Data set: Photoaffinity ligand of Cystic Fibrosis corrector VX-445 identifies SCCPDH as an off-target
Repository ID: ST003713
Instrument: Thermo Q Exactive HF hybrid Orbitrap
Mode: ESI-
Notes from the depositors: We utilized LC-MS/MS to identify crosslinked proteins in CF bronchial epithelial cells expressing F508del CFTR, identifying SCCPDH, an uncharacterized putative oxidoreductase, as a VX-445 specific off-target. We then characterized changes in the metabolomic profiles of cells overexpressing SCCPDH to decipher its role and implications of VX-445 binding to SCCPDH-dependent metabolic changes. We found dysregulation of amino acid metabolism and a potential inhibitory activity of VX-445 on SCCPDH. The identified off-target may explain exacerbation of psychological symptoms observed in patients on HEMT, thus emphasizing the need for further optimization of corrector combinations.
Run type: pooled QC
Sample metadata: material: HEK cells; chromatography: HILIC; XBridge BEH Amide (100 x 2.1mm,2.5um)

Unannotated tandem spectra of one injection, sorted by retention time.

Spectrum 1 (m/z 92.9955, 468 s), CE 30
56.0566:1328
65.0145:4467
92.9958:9999

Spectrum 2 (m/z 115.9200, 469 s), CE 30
65.0142:2529
80.8994:2228
89.0146:4921
99.9260:9999

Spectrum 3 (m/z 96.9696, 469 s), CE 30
78.9591:9999
96.9696:885

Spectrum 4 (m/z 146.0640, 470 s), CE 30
102.0558:9999
128.0345:3549

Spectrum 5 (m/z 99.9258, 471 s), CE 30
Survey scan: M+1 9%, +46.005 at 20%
55.1230:458
58.7718:416
79.2395:430
83.4233:428
99.9258:9999

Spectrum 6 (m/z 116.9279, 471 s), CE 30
99.9256:2649
116.9276:9999

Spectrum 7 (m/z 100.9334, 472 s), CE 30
61.2837:391
73.6282:324
83.0040:345
100.9332:9999

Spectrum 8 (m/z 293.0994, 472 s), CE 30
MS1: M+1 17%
52.4784:8105
53.6803:7737
73.2979:7783
101.0200:9999
190.0867:9194
290.6774:9048

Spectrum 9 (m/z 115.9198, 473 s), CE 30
54.9902:1014
65.0147:1857
89.0148:4123
99.9260:9999

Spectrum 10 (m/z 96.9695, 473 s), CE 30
78.9591:9999
96.9696:1147

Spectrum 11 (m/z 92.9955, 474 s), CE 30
65.0145:6059
68.0298:1942
88.1085:2402
92.9956:9999

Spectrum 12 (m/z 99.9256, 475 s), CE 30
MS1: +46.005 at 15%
53.4959:386
53.7116:361
56.1556:324
61.9041:388
62.8598:320
70.7431:350
99.9260:9999

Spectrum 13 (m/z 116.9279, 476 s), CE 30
99.9259:2773
116.9279:9999

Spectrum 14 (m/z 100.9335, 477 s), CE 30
56.7299:340
71.8778:321
75.4007:341
100.9333:9999

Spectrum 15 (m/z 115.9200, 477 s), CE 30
65.0147:2500
68.0002:2138
89.0146:7319
97.0556:2169
99.0013:2402
99.9258:9999
115.9202:3056

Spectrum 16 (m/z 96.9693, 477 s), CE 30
78.9590:9999
96.9695:1014

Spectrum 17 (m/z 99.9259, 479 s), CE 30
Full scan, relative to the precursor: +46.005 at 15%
54.4772:371
99.9259:9999

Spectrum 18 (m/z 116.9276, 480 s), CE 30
99.9256:2719
116.9276:9999

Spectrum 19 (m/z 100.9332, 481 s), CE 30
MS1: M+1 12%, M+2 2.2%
59.1827:299
63.5342:219
83.0396:206
86.6001:239
100.9334:9999

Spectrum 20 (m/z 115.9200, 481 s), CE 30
89.0145:4594
99.9257:9999
115.9204:2085

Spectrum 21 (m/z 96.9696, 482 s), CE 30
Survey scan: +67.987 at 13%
78.9591:9999
96.9695:970

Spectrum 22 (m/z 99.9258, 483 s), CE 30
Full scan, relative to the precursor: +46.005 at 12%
76.4277:284
80.0099:344
87.1262:308
99.9258:9999

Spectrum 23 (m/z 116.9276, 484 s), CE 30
99.9259:2597
116.9279:9999

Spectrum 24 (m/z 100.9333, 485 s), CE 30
66.8829:244
68.6515:243
100.9333:9999

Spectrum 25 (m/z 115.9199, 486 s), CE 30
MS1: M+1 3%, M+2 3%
65.0145:1297
77.9113:1360
89.0145:3835
99.9257:9999

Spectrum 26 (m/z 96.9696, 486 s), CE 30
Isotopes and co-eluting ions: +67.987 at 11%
78.9591:9999
96.9697:1150

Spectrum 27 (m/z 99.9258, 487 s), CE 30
66.1914:324
99.9258:9999

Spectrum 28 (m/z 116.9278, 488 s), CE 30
99.9259:2468
116.9279:9999

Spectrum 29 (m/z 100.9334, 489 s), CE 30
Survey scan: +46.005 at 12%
64.0021:317
87.1214:323
100.9331:9999

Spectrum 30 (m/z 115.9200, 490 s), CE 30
57.6066:1207
67.5868:1242
70.7154:1125
72.4397:1207
89.0145:4704
91.6343:1219
99.9258:9999

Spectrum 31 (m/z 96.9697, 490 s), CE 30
78.9591:9999
96.9695:924

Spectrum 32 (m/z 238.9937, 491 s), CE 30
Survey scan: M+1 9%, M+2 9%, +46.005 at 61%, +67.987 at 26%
58.0580:755
61.8929:734
70.0751:754
78.9591:7397
110.9224:729
130.9921:1176
171.0059:9999
231.9017:746
238.9960:1143

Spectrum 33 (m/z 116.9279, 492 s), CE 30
59.0210:163
82.0405:143
97.0644:142
99.9257:2593
116.9277:9999

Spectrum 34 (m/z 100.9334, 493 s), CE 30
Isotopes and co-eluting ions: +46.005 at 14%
69.0235:715
70.9471:657
70.9661:720
100.9331:9999

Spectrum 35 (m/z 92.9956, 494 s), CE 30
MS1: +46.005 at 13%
56.0073:1319
65.0144:4670
65.9985:2313
68.0823:1634
92.9958:9999

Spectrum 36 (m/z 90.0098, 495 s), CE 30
58.8715:413
61.4824:420
63.4701:435
64.3839:421
69.7670:458
90.0097:9999

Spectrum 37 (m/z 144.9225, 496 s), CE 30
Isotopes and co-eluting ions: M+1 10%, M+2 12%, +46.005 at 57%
75.8498:8066
86.7021:8651
90.7775:9003
93.6816:9999
118.9322:9076
128.9150:8398

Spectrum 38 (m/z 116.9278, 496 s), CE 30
99.9257:2676
116.9277:9999

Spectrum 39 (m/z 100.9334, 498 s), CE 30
56.1223:446
57.2727:568
68.2205:443
100.9332:9999

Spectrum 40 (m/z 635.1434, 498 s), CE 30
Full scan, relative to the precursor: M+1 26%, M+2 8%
167.0434:429
181.0595:673
207.0372:428
238.0818:852
294.0710:600
328.0586:9999

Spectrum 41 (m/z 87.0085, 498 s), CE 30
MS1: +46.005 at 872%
50.8361:4011
87.0089:9999

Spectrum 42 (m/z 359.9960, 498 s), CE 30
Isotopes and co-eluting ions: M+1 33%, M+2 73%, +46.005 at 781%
50.9774:827
230.9531:9999
262.9430:2832
295.3278:938
359.9973:4289

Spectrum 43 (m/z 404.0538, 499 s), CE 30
55.1736:7724
74.5423:9936
75.1292:8315
81.4558:8549
130.9110:9999
148.3858:9154
154.4128:8676
168.5738:8622

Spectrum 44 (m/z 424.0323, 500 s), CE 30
79.0391:325
99.9258:834
141.9359:1075
244.9764:1423
245.9835:707
261.9782:423
287.9944:4987
290.9795:401
327.1442:377
406.0282:398
424.0324:9999

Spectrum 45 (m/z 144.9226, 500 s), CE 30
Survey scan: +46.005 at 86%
53.8734:8027
70.4675:9999
78.8116:6772
87.7067:8598
96.4691:8188
102.8274:8017
104.9948:8759

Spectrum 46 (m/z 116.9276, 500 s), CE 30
99.9257:2676
116.9278:9999

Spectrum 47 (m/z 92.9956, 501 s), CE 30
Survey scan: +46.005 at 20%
65.0145:4140
92.9957:9999

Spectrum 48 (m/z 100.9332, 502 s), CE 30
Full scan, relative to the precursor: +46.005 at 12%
51.0545:466
95.4244:483
100.9334:9999

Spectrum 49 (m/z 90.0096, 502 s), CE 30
78.6234:413
90.0097:9999

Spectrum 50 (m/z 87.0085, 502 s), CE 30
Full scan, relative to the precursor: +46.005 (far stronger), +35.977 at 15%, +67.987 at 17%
55.6228:7875
87.0088:9999

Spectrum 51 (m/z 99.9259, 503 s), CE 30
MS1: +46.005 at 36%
81.0157:665
99.9259:9999

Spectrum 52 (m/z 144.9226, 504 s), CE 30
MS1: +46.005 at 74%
61.2924:7426
63.9952:8066
97.7116:8202
114.1112:9687
115.9206:9999

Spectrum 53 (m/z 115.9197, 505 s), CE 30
52.6120:1509
57.7213:1258
58.3739:1492
58.5273:1379
59.2705:1328
61.1208:1811
63.3485:1254
73.2390:1472
73.4326:1503
74.5378:1369
89.0147:4089
99.9259:9999
100.4637:1788
104.4554:1463

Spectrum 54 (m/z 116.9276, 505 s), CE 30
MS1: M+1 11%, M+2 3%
73.0294:108
99.9258:2448
116.9277:9999

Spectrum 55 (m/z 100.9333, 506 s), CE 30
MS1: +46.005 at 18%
54.0557:512
76.1079:508
100.9334:9999

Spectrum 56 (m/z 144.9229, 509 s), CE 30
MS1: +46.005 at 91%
87.9162:7206
97.6251:9999
115.9199:8144
122.6221:8549
125.1671:7875
131.7565:8227
137.3501:7592

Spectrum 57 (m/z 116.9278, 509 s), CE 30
71.2090:103
73.0296:199
99.9258:2531
116.9278:9999

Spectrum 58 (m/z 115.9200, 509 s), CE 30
65.0145:2147
89.0145:6513
99.9259:9999

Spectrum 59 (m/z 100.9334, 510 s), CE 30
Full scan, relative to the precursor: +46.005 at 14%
93.9176:617
100.9333:9999

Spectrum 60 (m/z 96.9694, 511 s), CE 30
78.9591:9999
96.9696:980

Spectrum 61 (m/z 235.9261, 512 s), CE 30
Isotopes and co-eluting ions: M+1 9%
54.0113:2600
54.9780:2925
71.0140:3979
87.9253:3437
102.9487:3825
103.9206:4274
115.0029:9999

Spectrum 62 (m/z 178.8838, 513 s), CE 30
78.9590:9999
80.9631:526
87.0086:770
161.0457:568
178.8829:433

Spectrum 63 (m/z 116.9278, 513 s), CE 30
99.9258:2208
116.9278:9999

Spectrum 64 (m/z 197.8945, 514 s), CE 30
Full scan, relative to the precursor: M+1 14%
78.9590:1507
79.9759:397
81.8069:369
115.4643:381
151.3142:367
197.8949:9999

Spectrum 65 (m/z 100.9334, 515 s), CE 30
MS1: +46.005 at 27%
60.0072:1586
61.9807:1737
73.8877:1745
100.9332:9999

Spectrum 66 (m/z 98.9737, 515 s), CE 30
78.9591:3169
80.9632:9999
98.9739:1142

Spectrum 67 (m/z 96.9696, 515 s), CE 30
78.9591:9999
96.9696:991

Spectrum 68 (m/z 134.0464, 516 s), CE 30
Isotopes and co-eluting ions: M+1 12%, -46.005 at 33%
56.8664:763
71.5349:677
77.4818:791
104.4985:689
107.0361:3208
115.1717:851
127.7179:731
129.9644:840
134.0465:9999

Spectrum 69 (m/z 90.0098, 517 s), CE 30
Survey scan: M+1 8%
61.9012:442
90.0098:9999

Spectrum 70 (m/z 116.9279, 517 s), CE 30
56.6617:172
67.4959:198
67.5302:159
70.5791:174
99.9255:2413
116.9276:9999

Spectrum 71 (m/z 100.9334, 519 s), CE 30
66.5247:1299
100.9332:9999

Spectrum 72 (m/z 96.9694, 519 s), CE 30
78.9590:9999
96.9695:1014

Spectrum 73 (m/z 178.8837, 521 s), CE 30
78.9591:9999
80.9636:422
87.0089:430
178.8836:462

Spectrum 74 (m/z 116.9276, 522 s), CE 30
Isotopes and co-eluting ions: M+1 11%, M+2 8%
67.5061:117
99.9256:2405
116.9276:9999

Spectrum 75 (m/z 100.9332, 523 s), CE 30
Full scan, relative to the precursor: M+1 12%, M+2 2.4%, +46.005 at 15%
76.8318:841
89.3876:1220
100.9333:9999

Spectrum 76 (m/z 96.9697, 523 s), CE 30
78.9590:9999
96.9695:1061

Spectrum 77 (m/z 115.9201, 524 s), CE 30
64.0104:1758
89.0145:5248
99.9259:9999
111.8545:1959

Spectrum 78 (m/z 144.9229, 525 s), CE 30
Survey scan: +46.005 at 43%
52.0657:5585
53.9177:5248
115.9204:9999
126.0385:5678

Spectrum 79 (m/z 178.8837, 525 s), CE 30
78.9589:9999
87.0083:540
92.9952:510

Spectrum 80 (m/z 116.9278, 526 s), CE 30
99.9257:2644
116.9278:9999

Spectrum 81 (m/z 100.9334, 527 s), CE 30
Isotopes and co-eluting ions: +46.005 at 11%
99.9256:9999
100.9332:7768

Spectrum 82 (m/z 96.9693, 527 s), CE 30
78.9591:9999
96.9696:1005

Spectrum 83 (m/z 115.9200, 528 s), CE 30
58.9079:1371
65.0142:1456
87.0526:1387
89.0145:5097
99.9254:9999

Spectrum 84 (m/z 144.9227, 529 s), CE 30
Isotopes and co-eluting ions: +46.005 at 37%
56.1854:8471
67.1960:9999
78.5955:9413

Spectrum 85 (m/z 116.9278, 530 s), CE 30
99.9257:2534
100.9252:110
116.9277:9999

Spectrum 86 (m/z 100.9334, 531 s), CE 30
99.9258:9999
100.9332:9213

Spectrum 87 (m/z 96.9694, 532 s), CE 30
78.9591:9999
96.9696:1035

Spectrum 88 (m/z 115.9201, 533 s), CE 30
65.0147:1603
83.9873:1517
89.0146:3896
99.9259:9999

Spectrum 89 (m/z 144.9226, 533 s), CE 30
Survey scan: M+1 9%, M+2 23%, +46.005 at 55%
54.7863:9999
55.4683:8754
55.7207:8671
68.6527:9408
73.5772:8720
73.7552:9208

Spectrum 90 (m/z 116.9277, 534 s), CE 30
99.9258:2491
116.9279:9999

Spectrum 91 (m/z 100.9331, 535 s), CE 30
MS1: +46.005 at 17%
63.1101:577
79.7185:635
87.0590:713
100.9333:9999
